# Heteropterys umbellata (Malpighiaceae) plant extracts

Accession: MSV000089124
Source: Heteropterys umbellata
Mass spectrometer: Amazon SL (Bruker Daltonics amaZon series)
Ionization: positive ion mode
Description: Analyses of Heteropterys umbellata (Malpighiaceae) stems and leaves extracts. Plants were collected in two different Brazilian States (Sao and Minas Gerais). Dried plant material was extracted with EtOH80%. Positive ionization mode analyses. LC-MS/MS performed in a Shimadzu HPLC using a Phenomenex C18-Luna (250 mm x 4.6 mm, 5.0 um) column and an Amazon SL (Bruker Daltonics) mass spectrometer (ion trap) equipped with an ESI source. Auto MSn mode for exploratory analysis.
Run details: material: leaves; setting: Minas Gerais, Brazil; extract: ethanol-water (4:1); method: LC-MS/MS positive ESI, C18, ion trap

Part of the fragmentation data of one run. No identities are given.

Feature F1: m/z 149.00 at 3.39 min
149.10 100
131.17 10
130.16 3
131.56 2
120.32 1
101.35 1

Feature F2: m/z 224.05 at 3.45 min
224.09 100
205.13 3
149.14 3
165.11 2
167.21 1
121.48 1
207.16 1
200.88 1
166.07 1
183.00 1
219.10 1
205.97 1
188.94 1

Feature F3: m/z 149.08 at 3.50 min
149.11 100
130.21 7
131.24 4
121.25 4
132.19 2
108.32 1

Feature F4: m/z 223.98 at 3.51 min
224.08 100
165.07 4
149.10 3
205.10 2
167.07 2
207.12 1
178.89 1
205.97 1
195.99 1
213.19 1
187.17 1
182.90 1

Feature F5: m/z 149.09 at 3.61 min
149.17 100
131.19 7
130.16 3
107.32 2
121.45 1
132.02 1
146.19 1

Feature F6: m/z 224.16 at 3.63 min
224.10 100
224.53 11
207.05 4
165.09 4
149.12 4
179.19 2
200.91 1
167.11 1
205.03 1
160.98 1
177.17 1
205.95 1

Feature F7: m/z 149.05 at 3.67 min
149.12 100
131.12 8
130.16 3
59.32 2
107.36 1
141.07 1

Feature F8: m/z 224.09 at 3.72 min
224.11 100
165.09 4
207.09 3
149.10 3
205.26 3
167.04 2
220.07 1
179.20 1
200.80 1
182.95 1
205.95 1
177.02 1
221.82 1

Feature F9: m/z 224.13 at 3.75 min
224.14 100
149.14 3
165.07 3
205.10 2
177.19 2
167.04 1
165.98 1
206.25 1
207.13 1
200.84 1

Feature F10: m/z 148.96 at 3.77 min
149.10 100
131.13 8
130.28 2
107.41 2
121.42 2
139.00 1
132.17 1

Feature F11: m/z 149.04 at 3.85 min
149.14 100
131.19 10
130.22 2
107.59 2

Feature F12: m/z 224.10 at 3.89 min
224.10 100
207.08 4
149.07 4
165.10 3
205.06 2
167.04 2
201.04 1
195.01 1
179.15 1
161.18 1
200.25 1
177.20 1
205.88 1

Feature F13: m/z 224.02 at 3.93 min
224.10 100
149.07 4
165.11 3
205.12 3
167.13 1
187.16 1
205.97 1
165.92 1
207.00 1
177.09 1

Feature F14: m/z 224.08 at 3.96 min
224.10 100
165.06 4
149.11 3
167.05 1
205.01 1
177.15 1
205.97 1

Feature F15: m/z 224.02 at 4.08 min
224.10 100
165.10 4
149.18 2
205.02 2
177.19 2
167.09 1
209.07 1
206.09 1
167.97 1

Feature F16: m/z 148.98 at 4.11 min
149.15 100
130.11 5
131.18 5
107.38 2
86.70 1
121.21 1

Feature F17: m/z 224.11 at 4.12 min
224.10 100
165.10 3
205.04 3
149.07 3
167.06 1
194.98 1
207.14 1
182.93 1
150.19 1
151.07 1
179.11 1

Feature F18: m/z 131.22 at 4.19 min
107.32 100

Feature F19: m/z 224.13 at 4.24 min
224.13 100
205.07 3
165.09 3
177.11 1
207.07 1
149.15 1
179.21 1
206.07 1

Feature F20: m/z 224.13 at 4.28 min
224.14 100
165.14 5
205.16 4
149.16 3
167.05 2
206.01 1
195.01 1
206.98 1
201.09 1
177.11 1

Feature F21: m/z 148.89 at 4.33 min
149.11 100
131.11 4
147.23 3
130.21 2
121.32 2
107.47 2
107.87 1

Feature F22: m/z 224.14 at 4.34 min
224.09 100
165.14 5
205.09 3
149.11 2
206.08 1
167.02 1
207.04 1
209.07 1
168.17 1

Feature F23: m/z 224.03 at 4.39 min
224.10 100
165.05 3
149.19 3
205.10 3
207.02 2
201.06 1
167.09 1
179.16 1

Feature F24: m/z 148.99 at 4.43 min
149.09 100
130.17 6
131.18 5
107.45 2
145.20 1
146.95 1
120.16 1

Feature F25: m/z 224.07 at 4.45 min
224.11 100
165.15 2
149.16 2
205.06 2
206.06 1
121.30 1
207.04 1
167.08 1

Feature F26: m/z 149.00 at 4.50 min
149.13 100
131.23 5
130.18 3
119.45 2
107.42 2
132.05 2
92.82 1

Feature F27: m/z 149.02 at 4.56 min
149.14 100
131.18 8
130.09 6
121.44 2
120.32 1
93.69 1
146.07 1

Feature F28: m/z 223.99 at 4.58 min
224.08 100
165.07 4
205.20 2
149.11 1
167.13 1
206.12 1
207.01 1
177.10 1

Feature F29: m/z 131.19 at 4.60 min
113.19 100

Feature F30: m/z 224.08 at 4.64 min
224.12 100
165.05 5
149.12 4
205.09 2
166.98 1
207.03 1
187.03 1
163.07 1
177.09 1

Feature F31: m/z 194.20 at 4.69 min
194.08 100
194.57 9
177.11 2
175.92 1
165.07 1
135.17 1
149.17 1

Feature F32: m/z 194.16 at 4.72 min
194.10 100
177.09 2
175.97 1
175.22 1
147.11 1
153.07 1

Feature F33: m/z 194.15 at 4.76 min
194.12 100
175.09 2
149.13 1
177.05 1
147.08 1

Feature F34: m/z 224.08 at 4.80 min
224.10 100
205.11 3
165.02 3
206.13 2
149.12 2
166.97 1
150.11 1
183.12 1
200.92 1
219.82 1
195.11 1

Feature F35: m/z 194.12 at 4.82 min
194.12 100
177.17 2
175.07 2
135.26 1

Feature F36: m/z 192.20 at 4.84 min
192.15 100
192.58 12
173.00 3
133.21 1
175.16 1
147.18 1

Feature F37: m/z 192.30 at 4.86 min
192.18 100
192.69 10
133.28 2
149.15 2
173.09 1
163.17 1
164.06 1
146.06 1
175.17 1
147.16 1

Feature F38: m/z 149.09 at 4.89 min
149.15 100
131.11 4
130.21 2
133.10 2
120.29 2
121.52 1
88.67 1
132.07 1

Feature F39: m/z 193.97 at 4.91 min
194.10 100
135.15 1
175.04 1
177.10 1

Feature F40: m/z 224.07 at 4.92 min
224.08 100
165.08 6
149.13 3
167.13 2
205.02 1
207.18 1
204.11 1
177.15 1
140.07 1

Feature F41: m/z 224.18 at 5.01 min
224.12 100
165.15 4
167.09 3
205.06 3
149.16 2
166.18 1
197.12 1
206.07 1
203.94 1
201.01 1
150.19 1
195.03 1
207.09 1
187.19 1
182.94 1

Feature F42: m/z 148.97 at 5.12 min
149.12 100
130.22 4
131.20 2
121.40 2
132.12 1

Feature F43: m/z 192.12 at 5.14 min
192.12 100
133.19 2
134.17 1
173.02 1
135.94 1

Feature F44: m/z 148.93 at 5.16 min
149.09 100
131.15 4
130.14 4
131.48 2
132.00 2
121.35 2
107.29 1
147.19 1

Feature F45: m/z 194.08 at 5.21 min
194.14 100
175.07 3
177.20 1
165.17 1
135.15 1
191.07 1

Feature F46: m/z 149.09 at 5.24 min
149.11 100
131.13 7
130.19 4
107.54 3
132.36 2
121.29 2

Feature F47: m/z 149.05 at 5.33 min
149.10 100
131.18 5
130.21 3
87.57 1
123.63 1
131.89 1

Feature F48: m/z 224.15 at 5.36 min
224.11 100
165.09 3
205.07 3
149.14 2
123.25 1
205.99 1
163.07 1
169.03 1
179.19 1
181.07 1
207.10 1

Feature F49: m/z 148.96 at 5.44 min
149.10 100
131.18 7
130.06 3

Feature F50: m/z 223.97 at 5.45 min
224.10 100
165.10 2
205.07 2
149.13 2
207.10 1
166.10 1
179.12 1
167.11 1
177.07 1

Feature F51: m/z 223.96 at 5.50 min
224.12 100
165.15 3
205.09 3
149.12 3
167.02 2
200.91 1
207.07 1
166.08 1
201.89 1
177.02 1
195.11 1
183.01 1
